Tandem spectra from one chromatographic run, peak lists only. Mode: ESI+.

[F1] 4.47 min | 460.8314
# Peak m/z	Relative intensity
183.1503	0.561
185.1655	0.440
211.1451	0.996
212.1471	0.191
213.1594	0.459
215.1751	1.000
298.2096	0.173
324.2263	0.921
325.2296	0.181
409.2826	0.251

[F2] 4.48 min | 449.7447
# Peak m/z	Relative intensity
157.0774	0.212
159.1135	0.639
188.0692	0.210
270.1587	1.000
271.1657	0.180
298.1528	0.365
302.1468	0.255
353.1489	0.133
411.2337	0.266
441.1914	0.231

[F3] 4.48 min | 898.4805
# Peak m/z	Relative intensity
270.1591	0.412
298.1539	0.662
302.1481	0.650
303.1522	0.295
411.2386	0.798
412.2400	0.230
486.2127	0.319
712.3781	1.000
713.3862	0.584
898.4730	0.226

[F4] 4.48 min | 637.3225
# Peak m/z	Relative intensity
116.0711	0.058
229.1528	0.084
268.0968	1.000
269.1005	0.128
289.2174	0.065
296.0912	0.942
297.0912	0.057
299.0712	0.060
409.1774	0.091
602.0182	0.081

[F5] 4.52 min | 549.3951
# Peak m/z	Relative intensity
100.1144	0.096
114.1295	1.000
115.1324	0.078
215.1723	0.104
221.0753	0.073
289.1794	0.083
302.2149	0.086
388.2608	0.183
493.1968	0.072
547.2780	0.092

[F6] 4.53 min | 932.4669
# Peak m/z	Relative intensity
302.1500	0.663
303.1490	0.133
304.1462	0.302
332.1410	0.612
441.1948	0.146
445.2215	0.609
446.2290	0.192
746.3655	1.000
747.3667	0.256
932.4678	0.329

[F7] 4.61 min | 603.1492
# Peak m/z	Relative intensity
258.0535	0.542
300.0605	0.184
302.0765	0.940
499.1058	0.174
515.0953	0.157
541.1227	0.134
559.1254	0.496
601.1316	0.156
601.2615	0.250
603.1490	1.000

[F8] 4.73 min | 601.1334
# Peak m/z	Relative intensity
258.0509	0.662
259.0582	0.234
300.0637	0.934
301.0689	0.194
302.0702	0.170
515.0952	0.240
557.1086	0.834
558.1071	0.393
599.1249	0.513
601.1359	1.000

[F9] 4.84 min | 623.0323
# Peak m/z	Relative intensity
393.9698	0.223
413.9773	0.136
415.9713	0.141
455.9885	0.178
475.9927	0.222
477.9885	0.380
540.0052	1.000
541.0096	0.128
558.0163	0.326
623.0316	0.887

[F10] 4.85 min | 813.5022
# Peak m/z	Relative intensity
114.1283	1.000
221.0840	0.245
261.1922	0.126
281.1374	0.140
289.1905	0.491
402.2733	0.431
412.2324	0.177
515.3647	0.343
525.3165	0.167
813.4922	0.265

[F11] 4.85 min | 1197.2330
# Peak m/z	Relative intensity
245.1134	0.041
315.0769	0.041
385.1526	0.087
497.3192	0.084
527.3139	0.043
599.1191	1.000
600.1196	0.526
601.1268	0.175
602.1195	0.052
622.0262	0.043

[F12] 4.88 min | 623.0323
# Peak m/z	Relative intensity
331.9536	0.115
393.9699	0.233
413.9748	0.134
415.9714	0.162
455.9869	0.204
475.9920	0.233
477.9885	0.391
540.0056	1.000
558.0159	0.320
623.0316	0.947

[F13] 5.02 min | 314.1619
# Peak m/z	Relative intensity
125.0722	0.204
146.0611	0.488
148.0781	0.155
160.0742	0.337
176.0703	0.237
189.1033	0.516
203.0835	0.262
217.0974	1.000
218.1044	0.445
245.0910	0.475

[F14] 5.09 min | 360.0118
# Peak m/z	Relative intensity
202.1101	0.059
217.1057	0.035
343.1063	1.000
344.1075	0.157
345.1046	0.133

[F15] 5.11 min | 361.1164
# Peak m/z	Relative intensity
189.0952	0.035
202.1103	0.034
216.1239	0.050
247.1931	0.033
315.1559	0.042
337.2040	0.076
343.1069	1.000
344.1113	0.213
345.1047	0.405
346.1072	0.059

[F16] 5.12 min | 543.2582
# Peak m/z	Relative intensity
171.1163	0.141
175.0756	0.431
189.1268	0.132
199.1099	0.151
201.1281	0.186
203.0706	1.000
217.1210	0.421
245.1179	0.538
246.1203	0.191
263.1265	0.204

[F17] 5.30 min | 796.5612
# Peak m/z	Relative intensity
114.1270	0.195
201.1609	1.000
202.1618	0.188
215.1762	0.356
324.2273	0.231
335.2150	0.131
402.2668	0.083
409.2828	0.082
437.1860	0.102
529.3712	0.135

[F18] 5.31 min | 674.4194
# Peak m/z	Relative intensity
186.0709	0.063
201.0934	0.200
202.0992	0.042
245.0828	1.000
246.0872	0.193
247.0802	0.054

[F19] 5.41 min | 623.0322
# Peak m/z	Relative intensity
393.9699	0.208
413.9771	0.144
415.9710	0.165
455.9877	0.188
475.9935	0.229
477.9886	0.383
540.0054	1.000
541.0071	0.131
558.0167	0.335
623.0317	0.963

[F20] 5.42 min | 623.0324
# Peak m/z	Relative intensity
393.9708	0.219
413.9758	0.135
415.9721	0.151
455.9863	0.210
475.9940	0.205
477.9890	0.369
540.0063	1.000
541.0098	0.108
558.0155	0.299
623.0317	0.943

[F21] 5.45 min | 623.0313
# Peak m/z	Relative intensity
393.9695	0.283
413.9780	0.165
415.9731	0.146
455.9857	0.203
475.9938	0.266
477.9893	0.403
540.0068	1.000
541.0089	0.148
558.0179	0.343
623.0325	0.938

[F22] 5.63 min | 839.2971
# Peak m/z	Relative intensity
241.0072	0.053
337.1510	0.191
338.1540	0.040
431.1420	1.000
432.1448	0.220
433.1407	0.093

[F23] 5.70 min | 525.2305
# Peak m/z	Relative intensity
97.0313	0.189
109.0284	0.385
125.0634	0.314
155.0342	1.000
163.1481	0.701
167.1103	0.129
186.0742	0.103
191.1406	0.185
209.1564	0.226
211.1405	0.098

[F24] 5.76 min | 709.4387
# Peak m/z	Relative intensity
201.1606	0.284
257.1125	1.000
284.1594	0.238
356.1801	0.582
369.2116	0.541
370.1992	0.458
395.2648	0.239
409.2802	0.235
441.2334	0.366
455.2481	0.273

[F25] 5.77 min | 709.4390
# Peak m/z	Relative intensity
201.1622	0.272
257.1126	1.000
284.1599	0.233
310.2131	0.178
356.1808	0.436
369.2127	0.577
370.1978	0.624
395.2641	0.311
441.2341	0.233
455.2498	0.384

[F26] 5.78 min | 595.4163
# Peak m/z	Relative intensity
169.1345	0.369
183.1502	0.346
197.1295	0.859
198.1323	0.178
201.1619	0.151
211.1426	0.502
310.2114	1.000
324.2259	0.387
395.2611	0.280
409.2759	0.138

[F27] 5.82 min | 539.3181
# Peak m/z	Relative intensity
101.0726	0.115
104.1089	0.177
128.0705	0.118
146.9840	0.111
200.1378	0.062
228.1333	0.083
256.1291	1.000
257.1285	0.123
355.1977	0.219
483.2495	0.320

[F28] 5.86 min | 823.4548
# Peak m/z	Relative intensity
142.0872	0.095
271.1277	0.964
272.1302	0.144
284.1598	0.216
342.2011	0.082
369.2104	0.191
370.1960	1.000
371.1985	0.227
455.2480	0.493
456.2505	0.134

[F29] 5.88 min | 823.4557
# Peak m/z	Relative intensity
257.1126	0.873
258.1171	0.083
271.1288	0.518
284.1597	0.175
342.2025	0.094
369.2118	0.181
370.1966	1.000
371.2004	0.227
455.2488	0.589
456.2541	0.161

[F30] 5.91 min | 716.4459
# Peak m/z	Relative intensity
201.1599	0.243
257.1126	0.984
284.1600	0.245
324.2270	0.384
369.2121	0.645
370.1973	1.000
371.2000	0.196
409.2797	0.622
455.2487	0.848
456.2526	0.205

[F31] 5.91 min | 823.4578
# Peak m/z	Relative intensity
128.0711	0.061
257.1133	1.000
258.1168	0.115
284.1599	0.145
342.2025	0.172
369.2119	0.193
370.1971	0.965
371.1993	0.202
455.2497	0.613
456.2526	0.152

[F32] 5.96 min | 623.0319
# Peak m/z	Relative intensity
211.1440	0.409
324.2267	0.474
393.9700	0.241
409.2809	0.163
455.9866	0.185
475.9930	0.247
477.9877	0.387
540.0060	1.000
558.0152	0.363
623.0328	0.951

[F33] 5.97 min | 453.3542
# Peak m/z	Relative intensity
101.0730	0.021
173.1349	0.032
216.0671	0.015
256.1320	0.048
282.2781	0.063
283.2849	0.024
313.2730	0.303
314.2764	0.060
451.2312	0.060
453.3535	1.000

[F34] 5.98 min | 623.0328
# Peak m/z	Relative intensity
211.1443	0.255
324.2277	0.301
393.9707	0.234
413.9765	0.158
455.9874	0.190
475.9922	0.236
477.9889	0.399
540.0049	0.984
558.0167	0.357
623.0321	1.000

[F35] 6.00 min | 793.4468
# Peak m/z	Relative intensity
128.0708	0.066
257.1133	0.923
258.1191	0.114
268.1660	0.212
328.1842	0.117
353.2173	0.144
356.1810	1.000
357.1849	0.223
441.2346	0.496
442.2387	0.139

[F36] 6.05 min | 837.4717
# Peak m/z	Relative intensity
142.0867	0.102
271.1284	1.000
272.1312	0.130
284.1599	0.125
356.2169	0.134
369.2133	0.145
384.2126	0.839
385.2149	0.157
469.2654	0.530
470.2682	0.124

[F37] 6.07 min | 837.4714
# Peak m/z	Relative intensity
270.1448	0.275
271.1291	1.000
272.1304	0.138
284.1600	0.134
356.2185	0.131
369.2116	0.186
383.2287	0.231
384.2130	0.850
385.2156	0.145
469.2669	0.435

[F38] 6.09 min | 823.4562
# Peak m/z	Relative intensity
128.0716	0.068
257.1133	0.974
258.1168	0.127
284.1605	0.133
342.2019	0.186
369.2135	0.147
370.1970	1.000
371.2001	0.154
455.2490	0.546
456.2541	0.130

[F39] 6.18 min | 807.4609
# Peak m/z	Relative intensity
128.0714	0.081
257.1125	0.978
258.1161	0.127
268.1650	0.196
342.2012	0.187
353.2176	0.165
370.1959	1.000
371.1988	0.191
455.2483	0.613
456.2521	0.153

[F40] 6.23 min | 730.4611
# Peak m/z	Relative intensity
215.1753	0.311
271.1284	1.000
284.1599	0.235
324.2272	0.406
369.2121	0.629
384.2120	0.980
385.2144	0.237
409.2798	0.710
469.2644	0.859
470.2677	0.209

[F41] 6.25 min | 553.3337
# Peak m/z	Relative intensity
101.0724	0.105
128.0715	0.125
214.1552	0.058
228.1354	0.040
242.1480	0.054
256.1289	1.000
257.1298	0.129
271.1279	0.044
369.2123	0.219
370.2159	0.040

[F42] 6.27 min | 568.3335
# Peak m/z	Relative intensity
102.0572	0.096
114.0942	0.076
142.0870	0.278
215.1388	0.067
243.1340	0.073
271.1283	1.000
272.1318	0.138
356.2179	0.055
384.2120	0.259
385.2153	0.039

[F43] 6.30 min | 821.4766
# Peak m/z	Relative intensity
142.0861	0.086
268.1651	0.184
271.1279	1.000
272.1307	0.140
353.2172	0.167
356.2170	0.123
384.2117	0.866
385.2145	0.189
469.2654	0.582
470.2683	0.149

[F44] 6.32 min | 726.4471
# Peak m/z	Relative intensity
201.1609	0.282
257.1135	0.371
271.1292	1.000
370.1978	0.492
384.2126	0.906
455.2505	0.481
469.2652	0.819
631.4155	0.812
632.4198	0.313
645.4308	0.239

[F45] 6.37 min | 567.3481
# Peak m/z	Relative intensity
101.0721	0.170
114.0917	0.082
142.0876	0.197
197.1281	0.052
214.1552	0.115
242.1501	0.107
270.1446	1.000
271.1481	0.156
383.2274	0.183
482.2945	0.059

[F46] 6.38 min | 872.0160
# Peak m/z	Relative intensity
296.1963	0.471
355.1961	0.858
440.2508	0.760
454.2642	0.617
634.3895	0.922
635.3901	0.370
648.4059	1.000
649.4080	0.408
653.3606	0.320
667.3763	0.365

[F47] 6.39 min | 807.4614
# Peak m/z	Relative intensity
128.0704	0.075
257.1117	1.000
258.1167	0.131
268.1650	0.190
342.2021	0.164
353.2154	0.149
370.1956	0.975
371.1998	0.168
455.2490	0.511
456.2527	0.119

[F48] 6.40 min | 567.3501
# Peak m/z	Relative intensity
101.0730	0.199
128.0739	0.115
142.0878	0.119
242.1452	0.100
256.1294	1.000
257.1292	0.140
270.1446	0.349
271.1290	0.252
369.2099	0.138
383.2326	0.090

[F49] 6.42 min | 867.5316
# Peak m/z	Relative intensity
355.1973	0.421
381.2491	0.284
440.2496	0.796
441.2529	0.202
626.4232	1.000
627.4251	0.344
667.3780	0.684
668.3804	0.251
738.4153	0.219
823.4688	0.283

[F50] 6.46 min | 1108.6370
# Peak m/z	Relative intensity
355.1951	0.367
440.2491	0.953
441.2520	0.246
454.2663	0.204
568.3090	0.214
667.3777	1.000
668.3809	0.360
738.4151	0.403
823.4661	0.500
824.4709	0.225

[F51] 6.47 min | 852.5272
# Peak m/z	Relative intensity
296.1967	0.288
355.1977	0.487
381.2501	0.439
440.2509	0.826
509.3088	0.223
626.4246	1.000
627.4277	0.347
653.3630	0.529
724.4016	0.246
809.4543	0.305

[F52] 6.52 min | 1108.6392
# Peak m/z	Relative intensity
256.1297	0.284
355.1961	0.594
440.2490	0.670
454.2627	1.000
582.3283	0.212
667.3792	0.825
668.3809	0.313
738.4127	0.511
823.4724	0.697
824.4719	0.264

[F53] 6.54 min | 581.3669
# Peak m/z	Relative intensity
101.0732	0.120
128.0719	0.101
142.0852	0.236
185.0905	0.104
211.1465	0.149
256.1246	0.133
270.1454	1.000
271.1292	0.189
296.1944	0.119
383.2261	0.164

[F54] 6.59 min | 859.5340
# Peak m/z	Relative intensity
256.1300	0.234
296.1981	0.258
355.1982	0.524
381.2499	0.368
440.2517	0.853
626.4235	1.000
627.4266	0.338
667.3791	0.649
668.3821	0.240
823.4667	0.245

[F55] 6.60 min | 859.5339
# Peak m/z	Relative intensity
256.1284	0.289
296.1967	0.308
355.1972	0.628
381.2481	0.430
440.2493	0.435
454.2646	0.668
626.4233	1.000
627.4256	0.327
667.3782	0.575
823.4691	0.279

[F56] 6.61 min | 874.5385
# Peak m/z	Relative intensity
256.1295	0.345
355.1971	0.538
381.2480	0.260
454.2661	1.000
455.2677	0.281
468.2808	0.235
626.4232	0.712
627.4235	0.226
648.4096	0.284
681.3932	0.362

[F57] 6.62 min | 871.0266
# Peak m/z	Relative intensity
296.1952	0.407
355.1967	0.722
369.2122	0.536
381.2488	0.490
440.2487	0.515
454.2655	1.000
468.2812	0.498
626.4257	0.546
648.4026	0.532
667.3770	0.597

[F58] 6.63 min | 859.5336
# Peak m/z	Relative intensity
256.1274	0.289
296.1977	0.312
355.1951	0.639
381.2493	0.443
426.2721	0.258
454.2660	0.915
455.2672	0.312
626.4241	1.000
627.4257	0.286
667.3783	0.479

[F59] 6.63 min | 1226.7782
# Peak m/z	Relative intensity
257.1158	0.039
370.2026	0.038
385.1883	0.036
544.3479	0.035
566.3436	0.043
588.3201	0.032
600.3227	0.037
681.3848	0.033
771.3726	0.033
1226.7815	1.000

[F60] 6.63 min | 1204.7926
# Peak m/z	Relative intensity
271.1272	0.068
324.2260	0.058
384.2117	0.144
409.2793	0.222
497.2989	0.511
498.3030	0.153
582.3497	1.000
583.3524	0.320
584.3641	0.066
990.6256	0.120

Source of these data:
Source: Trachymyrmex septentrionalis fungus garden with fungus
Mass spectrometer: maXis
Study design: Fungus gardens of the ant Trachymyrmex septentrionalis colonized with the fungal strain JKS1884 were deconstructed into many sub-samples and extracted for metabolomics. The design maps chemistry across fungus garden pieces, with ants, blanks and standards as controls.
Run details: material: fungus garden; extract: dichloromethane-methanol 2:1; strain: JKS1884; method: C18 reverse phase, ESI positive, maXis Q-TOF
Study: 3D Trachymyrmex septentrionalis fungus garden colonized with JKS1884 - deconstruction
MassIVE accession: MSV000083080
